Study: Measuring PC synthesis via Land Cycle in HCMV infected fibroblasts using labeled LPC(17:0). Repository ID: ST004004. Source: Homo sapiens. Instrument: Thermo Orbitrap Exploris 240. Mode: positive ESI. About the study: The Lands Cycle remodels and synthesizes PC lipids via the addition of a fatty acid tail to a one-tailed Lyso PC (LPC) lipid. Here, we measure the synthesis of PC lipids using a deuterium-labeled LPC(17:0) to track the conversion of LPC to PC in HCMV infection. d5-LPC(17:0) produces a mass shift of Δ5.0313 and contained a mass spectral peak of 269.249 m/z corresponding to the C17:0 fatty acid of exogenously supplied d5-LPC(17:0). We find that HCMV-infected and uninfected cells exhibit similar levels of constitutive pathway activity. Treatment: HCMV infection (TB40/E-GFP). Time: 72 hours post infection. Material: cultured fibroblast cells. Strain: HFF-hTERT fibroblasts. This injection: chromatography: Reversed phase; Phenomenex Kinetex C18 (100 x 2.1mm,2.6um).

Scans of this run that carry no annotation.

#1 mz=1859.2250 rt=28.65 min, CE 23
m/z (Th): 152.4995 461.5957 1168.7042 1429.1230 1585.6122 1771.0723 1833.9838
INTENSITY: 740 841 792 1000 901 913 825

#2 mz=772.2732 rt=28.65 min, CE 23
m/z (Th): 271.4316 323.1687 378.6741
INTENSITY: 1000 872 877

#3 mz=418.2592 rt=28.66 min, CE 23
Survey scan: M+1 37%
m/z (Th): 75.8908 83.0343 233.8020 354.3477 411.7242
INTENSITY: 889 951 909 1000 907

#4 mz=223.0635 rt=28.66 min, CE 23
m/z (Th): 118.0643 134.9162 153.8425 202.0655 223.0636
INTENSITY: 248 188 200 341 1000

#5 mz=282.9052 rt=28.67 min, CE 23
m/z (Th): 66.8969 72.0098 75.8981 147.0302
INTENSITY: 922 854 1000 974

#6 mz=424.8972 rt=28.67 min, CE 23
m/z (Th): 51.9476 148.8600 201.1803 288.2313 417.7082
INTENSITY: 770 871 990 1000 854

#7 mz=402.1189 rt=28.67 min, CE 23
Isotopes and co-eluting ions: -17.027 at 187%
m/z (Th): 55.8253 66.3138 73.1997 91.5188 108.3759 172.4453 194.9686 200.4520
INTENSITY: 815 868 977 952 809 886 1000 953

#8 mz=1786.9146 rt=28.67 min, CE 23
m/z (Th): 152.2964 194.3558 198.0620 246.4370 296.5270 505.1078 704.6435 1769.1700
INTENSITY: 890 868 918 868 826 1000 899 962

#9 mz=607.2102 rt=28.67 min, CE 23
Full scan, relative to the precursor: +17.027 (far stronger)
m/z (Th): 76.9205 83.9111 129.9448 309.0145 528.6045 583.0890 583.4893
INTENSITY: 1000 794 898 781 931 828 872

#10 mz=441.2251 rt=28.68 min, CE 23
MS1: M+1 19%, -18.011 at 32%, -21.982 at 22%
m/z (Th): 66.9272 188.8152 210.0163 244.8971 322.8048 441.2243
INTENSITY: 45 51 46 54 45 1000

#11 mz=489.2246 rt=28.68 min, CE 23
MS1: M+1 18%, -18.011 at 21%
m/z (Th): 107.9648 173.9788 190.8177 202.0656 242.1105 272.3296 357.2816 489.2249
INTENSITY: 81 80 109 153 73 72 92 1000

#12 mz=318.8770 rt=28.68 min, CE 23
m/z (Th): 105.2695 127.4526 129.2587 130.7013 132.3339
INTENSITY: 1000 999 923 890 965

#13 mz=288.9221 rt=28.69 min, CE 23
m/z (Th): 90.9765 99.0442 101.9369 117.0324 202.0657 218.1511 220.9346 245.9339
INTENSITY: 852 248 274 208 398 231 1000 238

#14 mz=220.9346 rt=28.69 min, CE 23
m/z (Th): 90.9766 112.9476 202.0656
INTENSITY: 1000 202 362

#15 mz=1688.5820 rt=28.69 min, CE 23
m/z (Th): 170.9647 184.6689 307.4307 615.9079 646.0366
INTENSITY: 862 1000 886 831 932

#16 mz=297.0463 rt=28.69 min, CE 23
m/z (Th): 52.0038 116.1081 129.0468 236.0605 297.0460
INTENSITY: 435 376 385 391 1000

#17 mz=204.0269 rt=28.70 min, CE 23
m/z (Th): 62.9014 97.9328 104.9725 204.0270
INTENSITY: 123 105 100 1000

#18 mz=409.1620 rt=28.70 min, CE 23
m/z (Th): 69.0718 81.0579 201.8050 379.6541 409.1620
INTENSITY: 388 395 356 403 1000

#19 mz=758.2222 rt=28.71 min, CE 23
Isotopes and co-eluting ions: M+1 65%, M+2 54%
m/z (Th): 80.9480 121.0783 141.8335 149.0451 167.0557 221.0850 225.0432 239.0949 281.0513 295.1039 299.0616 341.0189 355.0700 359.0290 365.8947 415.0359 429.0888 503.1071 656.8129
INTENSITY: 48 47 48 129 124 145 141 182 266 52 1000 76 545 416 46 363 642 570 50

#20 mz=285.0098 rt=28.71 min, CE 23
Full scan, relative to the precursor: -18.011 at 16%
m/z (Th): 56.9902 234.8577
INTENSITY: 1000 988

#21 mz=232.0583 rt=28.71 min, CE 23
m/z (Th): 90.0094 157.1440 191.9744 203.8183 232.0587
INTENSITY: 176 189 183 177 1000

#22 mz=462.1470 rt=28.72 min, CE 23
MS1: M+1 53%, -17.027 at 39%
m/z (Th): 63.8865 85.0029 168.8596 188.1490 202.0889 214.1414 340.7115 408.3477
INTENSITY: 503 542 535 523 1000 504 639 604

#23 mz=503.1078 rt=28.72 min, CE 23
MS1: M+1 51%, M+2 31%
m/z (Th): 202.0658 281.0511 299.0616 415.0368
INTENSITY: 345 229 1000 866

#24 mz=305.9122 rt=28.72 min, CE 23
m/z (Th): 62.9934 150.8865 195.0658 213.9075
INTENSITY: 1000 904 967 983

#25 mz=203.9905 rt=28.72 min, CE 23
m/z (Th): 45.9483 52.9399 203.9906
INTENSITY: 137 135 1000

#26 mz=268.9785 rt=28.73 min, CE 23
m/z (Th): 52.8955 72.0522 98.1278 103.0414 183.9314
INTENSITY: 848 968 956 1000 947

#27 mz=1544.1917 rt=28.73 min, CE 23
m/z (Th): 165.8832 202.0886 235.0235 270.0486 319.5732 709.2955 986.9673
INTENSITY: 521 1000 543 506 637 626 496

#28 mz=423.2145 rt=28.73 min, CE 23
m/z (Th): 52.0433 117.0711 117.8735 141.1512 423.2134
INTENSITY: 137 133 135 132 1000

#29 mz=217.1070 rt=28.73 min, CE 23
m/z (Th): 78.9704 155.0704 217.1067
INTENSITY: 238 388 1000

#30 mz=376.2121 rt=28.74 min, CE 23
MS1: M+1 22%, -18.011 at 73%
m/z (Th): 136.0807 214.2125 308.8174 326.9423
INTENSITY: 840 838 1000 943

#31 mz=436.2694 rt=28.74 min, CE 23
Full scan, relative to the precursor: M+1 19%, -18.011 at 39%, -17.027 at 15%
m/z (Th): 123.0795 179.8552 224.8692 305.2390 405.7664
INTENSITY: 1000 926 926 959 977

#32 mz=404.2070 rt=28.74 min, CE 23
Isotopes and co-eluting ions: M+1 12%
m/z (Th): 136.9948 202.0595 226.8555 275.0643
INTENSITY: 860 1000 996 797

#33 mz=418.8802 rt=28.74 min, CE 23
m/z (Th): 53.0713 127.8916 208.0111 230.8500
INTENSITY: 879 959 777 1000

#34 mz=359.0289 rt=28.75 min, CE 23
m/z (Th): 90.8851 105.0250 106.9788 255.9304 342.2772
INTENSITY: 871 876 846 1000 946

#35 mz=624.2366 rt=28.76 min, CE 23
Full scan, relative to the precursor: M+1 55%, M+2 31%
m/z (Th): 136.1075 194.1227 239.0946 253.3110 495.6706 598.8025
INTENSITY: 582 524 1000 632 552 639

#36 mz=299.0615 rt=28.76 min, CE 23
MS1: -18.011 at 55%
m/z (Th): 56.0492 180.0103 201.0699 202.0889 240.9862 299.0605
INTENSITY: 538 562 613 1000 556 538

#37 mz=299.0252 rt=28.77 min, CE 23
m/z (Th): 50.0469 202.0889
INTENSITY: 507 1000

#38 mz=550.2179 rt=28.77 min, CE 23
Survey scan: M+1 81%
m/z (Th): 81.0838 88.0295 126.0868 217.9514 235.9584 260.1584 301.7805 332.0297 398.9533
INTENSITY: 750 799 793 834 852 900 867 927 1000

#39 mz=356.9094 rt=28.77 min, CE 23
m/z (Th): 52.9392 73.0467 91.0575 97.9820 152.8848 285.0105 286.0106 287.0072
INTENSITY: 273 643 695 267 234 360 357 1000

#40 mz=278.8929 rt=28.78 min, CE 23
m/z (Th): 88.0811 124.9934 197.0223
INTENSITY: 1000 938 915

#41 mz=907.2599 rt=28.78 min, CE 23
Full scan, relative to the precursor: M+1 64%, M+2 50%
m/z (Th): 110.8553 136.8866 202.0887 249.8577 303.6934 411.0951 429.0887 634.7850 721.6082
INTENSITY: 659 712 1000 772 646 695 954 720 799

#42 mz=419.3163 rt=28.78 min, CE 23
m/z (Th): 56.9734 58.9879 108.0057 176.8905 185.8708 229.8671 285.9315 299.8425 319.3876 337.9290 406.4094
INTENSITY: 809 832 763 783 1000 896 793 865 806 812 875

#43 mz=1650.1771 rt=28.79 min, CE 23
m/z (Th): 160.9141 201.0497 233.3470 258.5789 466.4368 627.1285 745.2589 996.9662
INTENSITY: 771 770 856 789 862 821 1000 952

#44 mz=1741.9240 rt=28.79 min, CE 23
m/z (Th): 211.6092 269.7871 336.4391 345.6792 355.7766 433.8924 725.6270 889.7711
INTENSITY: 772 682 778 1000 744 796 833 969

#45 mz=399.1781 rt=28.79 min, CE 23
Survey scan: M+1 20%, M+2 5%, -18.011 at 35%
m/z (Th): 109.0147 132.0892 158.8109 327.7448 345.6796 399.1776
INTENSITY: 27 29 28 30 28 1000

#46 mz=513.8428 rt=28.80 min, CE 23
m/z (Th): 74.0724 75.0802 82.9362 158.0738 238.7464 263.1629
INTENSITY: 988 964 975 923 964 1000

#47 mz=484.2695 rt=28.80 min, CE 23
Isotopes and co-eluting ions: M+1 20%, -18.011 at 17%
m/z (Th): 63.9617 66.0088 209.9335 304.8042 310.7295 396.0691 465.2778
INTENSITY: 875 831 872 862 842 1000 951

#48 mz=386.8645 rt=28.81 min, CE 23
m/z (Th): 51.6609 55.7356 61.2094 66.6484 80.7516 96.8942 167.6830 218.6759 282.0154 379.1746
INTENSITY: 813 854 809 788 748 837 1000 858 881 718

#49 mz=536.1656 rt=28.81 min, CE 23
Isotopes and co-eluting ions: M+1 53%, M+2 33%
m/z (Th): 158.8716 167.1861 246.8190 281.0505 285.1768 299.0622 300.6761 308.2183 336.4045 415.0368 503.1049
INTENSITY: 279 239 208 480 261 1000 226 239 234 460 468

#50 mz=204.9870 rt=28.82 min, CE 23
m/z (Th): 47.9755 53.9744 54.9808 57.9022 88.9782 104.0604 108.1090 120.0485 156.1374 204.9871
INTENSITY: 106 109 116 120 189 103 130 141 115 1000

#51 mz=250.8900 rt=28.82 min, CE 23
m/z (Th): 57.8958
INTENSITY: 1000

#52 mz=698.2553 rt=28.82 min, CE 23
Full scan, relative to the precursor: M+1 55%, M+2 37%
m/z (Th): 74.0586 87.1197 170.9249 202.0656 221.0851 239.0946 245.9876 295.1036 347.2405 369.1227
INTENSITY: 419 380 448 611 749 641 404 480 430 1000

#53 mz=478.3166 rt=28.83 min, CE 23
m/z (Th): 53.4679 57.1513 59.5166 69.4193 167.8687 202.6708 213.2779 220.5085 302.8370 311.8003 408.6477
INTENSITY: 855 991 962 839 958 1000 969 922 838 907 810

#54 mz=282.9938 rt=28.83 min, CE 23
m/z (Th): 52.9008 58.0042 140.0055 273.8637
INTENSITY: 938 1000 941 994

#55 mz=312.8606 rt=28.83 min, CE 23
m/z (Th): 159.9626 182.9024 240.2398 255.1684 312.8603
INTENSITY: 410 1000 392 483 539

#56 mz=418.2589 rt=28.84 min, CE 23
m/z (Th): 55.9216 60.7440 77.0226 89.5163 121.7143 161.5423 252.5772
INTENSITY: 956 835 1000 890 812 812 809

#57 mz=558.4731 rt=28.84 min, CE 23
m/z (Th): 271.7831 373.0996 406.3854 441.8205
INTENSITY: 829 848 842 1000

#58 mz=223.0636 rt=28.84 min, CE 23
m/z (Th): 132.9711 207.8156 223.0640
INTENSITY: 203 206 1000

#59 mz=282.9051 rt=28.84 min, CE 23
m/z (Th): 53.0406 79.8806 114.1539 199.1599 264.0022 276.1747
INTENSITY: 806 981 820 791 786 1000

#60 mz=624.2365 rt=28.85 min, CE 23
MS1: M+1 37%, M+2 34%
m/z (Th): 82.6152 82.8484 90.9273 213.7322 265.9949
INTENSITY: 863 888 1000 921 878

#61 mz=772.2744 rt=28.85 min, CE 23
m/z (Th): 103.1978 130.2313 175.4754 186.6383 239.0964 597.5397
INTENSITY: 842 713 820 1000 976 867

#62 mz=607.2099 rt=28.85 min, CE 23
m/z (Th): 168.8423 178.8700 189.0917 202.0656
INTENSITY: 552 522 523 1000

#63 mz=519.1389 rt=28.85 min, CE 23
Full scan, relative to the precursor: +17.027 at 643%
m/z (Th): 110.0956 156.1830 241.7836 246.0809 299.0623 400.2313 426.7856
INTENSITY: 718 678 890 708 1000 766 788
